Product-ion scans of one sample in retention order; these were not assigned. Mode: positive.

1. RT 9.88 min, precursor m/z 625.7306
192.947 Th / 5
262.981 Th / 5
299.125 Th / 8
313.028 Th / 3
349.129 Th / 100
350.113 Th / 19
351.055 Th / 10
419.191 Th / 54
420.152 Th / 9
421.147 Th / 6
468.239 Th / 7
469.135 Th / 50
470.124 Th / 10
471.124 Th / 7

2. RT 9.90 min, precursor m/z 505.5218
227.145 Th / 5
272.117 Th / 7
279.133 Th / 8
299.136 Th / 37
300.089 Th / 6
305.142 Th / 16
332.096 Th / 10
348.192 Th / 14
349.141 Th / 100
350.091 Th / 13
351.125 Th / 5
407.066 Th / 6
427.233 Th / 9
458.058 Th / 6
486.394 Th / 10
488.193 Th / 10
489.223 Th / 91
490.220 Th / 17

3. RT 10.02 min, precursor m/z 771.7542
511.221 Th / 4
537.238 Th / 5
565.305 Th / 3
567.226 Th / 13
568.206 Th / 4
579.248 Th / 4
597.199 Th / 9
711.381 Th / 23
712.383 Th / 15
713.331 Th / 4
723.362 Th / 4
741.366 Th / 100
742.377 Th / 46
743.353 Th / 14
753.295 Th / 23
754.230 Th / 13

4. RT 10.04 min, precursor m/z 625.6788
300.159 Th / 13
344.220 Th / 12
349.098 Th / 100
350.037 Th / 25
369.190 Th / 23
393.102 Th / 12
419.186 Th / 90
420.163 Th / 14
440.106 Th / 19
469.192 Th / 56
539.098 Th / 15
580.909 Th / 17
589.199 Th / 21
593.193 Th / 16
606.393 Th / 21
607.269 Th / 73
608.238 Th / 15
609.247 Th / 15

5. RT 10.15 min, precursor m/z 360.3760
156.002 Th / 5
163.161 Th / 3
170.059 Th / 7
175.128 Th / 23
176.135 Th / 3
177.145 Th / 8
186.017 Th / 5
187.154 Th / 4
332.181 Th / 34
342.164 Th / 100
343.157 Th / 24

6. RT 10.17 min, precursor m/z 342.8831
145.023 Th / 7
173.104 Th / 12
186.205 Th / 100
187.121 Th / 16
201.166 Th / 6
202.245 Th / 23
213.092 Th / 21
227.115 Th / 9
240.182 Th / 14
246.109 Th / 12
248.037 Th / 7
281.072 Th / 12
284.210 Th / 30
286.137 Th / 7
288.134 Th / 33
300.179 Th / 17
301.084 Th / 8
312.164 Th / 7

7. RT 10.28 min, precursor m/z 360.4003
129.995 Th / 6
147.100 Th / 3
170.145 Th / 6
175.124 Th / 26
176.097 Th / 3
177.190 Th / 5
186.071 Th / 9
203.144 Th / 5
205.139 Th / 4
231.230 Th / 3
288.120 Th / 5
332.174 Th / 35
333.166 Th / 4
342.144 Th / 100
343.199 Th / 15

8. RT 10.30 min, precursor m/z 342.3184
131.004 Th / 15
155.158 Th / 45
184.079 Th / 17
186.225 Th / 100
187.222 Th / 22
202.256 Th / 17
230.992 Th / 19
240.230 Th / 32
253.147 Th / 13
255.061 Th / 19
283.087 Th / 24
286.122 Th / 15
288.006 Th / 16
300.135 Th / 35
311.140 Th / 14
322.054 Th / 16
323.183 Th / 19
324.279 Th / 14

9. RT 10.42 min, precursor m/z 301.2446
201.082 Th / 10
203.178 Th / 8
212.950 Th / 8
217.057 Th / 16
230.917 Th / 7
237.906 Th / 14
240.303 Th / 8
241.008 Th / 8
242.971 Th / 9
245.045 Th / 25
246.030 Th / 7
255.013 Th / 10
265.035 Th / 25
270.298 Th / 9
281.113 Th / 7
283.088 Th / 100
284.005 Th / 11
301.241 Th / 8

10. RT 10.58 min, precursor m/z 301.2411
141.003 Th / 7
175.053 Th / 7
184.928 Th / 6
187.123 Th / 12
197.209 Th / 7
213.116 Th / 10
216.209 Th / 5
217.071 Th / 12
219.116 Th / 6
238.147 Th / 6
239.232 Th / 12
240.053 Th / 6
265.075 Th / 27
281.181 Th / 5
281.962 Th / 5
283.069 Th / 100
284.032 Th / 11
284.250 Th / 6

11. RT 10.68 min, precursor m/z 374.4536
144.044 Th / 3
170.087 Th / 8
175.151 Th / 20
177.192 Th / 6
188.057 Th / 3
200.067 Th / 11
205.235 Th / 4
346.203 Th / 27
347.238 Th / 6
356.196 Th / 100
357.171 Th / 24

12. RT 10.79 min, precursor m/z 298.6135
152.990 Th / 14
179.914 Th / 5
183.073 Th / 46
193.146 Th / 4
199.054 Th / 12
199.897 Th / 13
210.022 Th / 9
212.959 Th / 8
223.209 Th / 7
235.053 Th / 7
237.210 Th / 11
243.053 Th / 15
254.928 Th / 4
269.053 Th / 5
270.176 Th / 4
279.151 Th / 100
280.084 Th / 9
283.272 Th / 7

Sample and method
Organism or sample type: Fungi
Instrument: amaZon X
Study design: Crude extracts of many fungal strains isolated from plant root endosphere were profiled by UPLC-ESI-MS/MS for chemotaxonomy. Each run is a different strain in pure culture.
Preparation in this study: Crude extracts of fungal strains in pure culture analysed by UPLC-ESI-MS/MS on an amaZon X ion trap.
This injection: method: UPLC-ESI-MS/MS, amaZon X; material: crude extract of pure fungal culture; setting: root endosphere isolate
Data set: Metabolomics-based chemotaxonomy of root endophytic fungi - UPLC-ESI-MS/MS dataset
MassIVE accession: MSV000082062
